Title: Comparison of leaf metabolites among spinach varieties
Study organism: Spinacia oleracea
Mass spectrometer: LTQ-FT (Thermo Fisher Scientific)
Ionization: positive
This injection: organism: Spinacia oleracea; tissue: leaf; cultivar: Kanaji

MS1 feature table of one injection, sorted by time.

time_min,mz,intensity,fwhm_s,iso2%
53.04,888.572,6.7e3,22,-
53.07,235.182,2.2e4,9,-
53.16,639.402,2.1e4,24,-
53.16,376.031,1.9e4,13,-
53.16,655.376,1.3e4,23,-
53.16,266.232,1.1e4,17,-
53.16,617.439,6.7e3,18,-
53.19,600.396,2.3e4,13,-
53.19,600.432,8.3e3,36,-
53.19,235.165,7.6e3,24,-
53.19,583.398,4.2e3,17,-
53.22,617.401,1.4e4,18,-
53.22,1358.798,8.2e3,24,-
53.22,599.372,6.3e3,9,-
53.22,1114.729,6.3e3,29,-
53.22,767.518,5.1e3,18,-
53.22,236.186,4.2e3,11,-
53.22,380.041,3.7e3,31,-
53.26,587.467,2.3e4,24,-
53.26,1218.774,8.5e3,15,-
53.26,299.708,6.9e3,29,-
53.28,767.550,4.8e4,27,-
53.28,600.422,2.5e4,16,-
53.28,599.428,2.5e4,15,-
53.28,299.705,2.0e4,18,-
53.28,749.520,1.5e4,24,-
53.28,299.701,9.1e3,29,-
53.28,299.710,9.1e3,11,-
53.28,1084.690,8.0e3,103,-
53.28,836.589,7.8e3,18,-
53.28,1132.738,6.0e3,26,-
53.28,768.493,5.9e3,18,-
53.31,1225.693,1.2e4,20,-
53.31,1357.794,9.8e3,27,-
53.31,767.535,4.8e3,16,-
53.31,810.434,2.7e3,15,-
53.34,787.477,2.5e4,33,-
53.34,1103.700,4.6e3,11,-
53.37,376.032,2.9e4,16,-
53.37,771.503,2.7e4,27,-
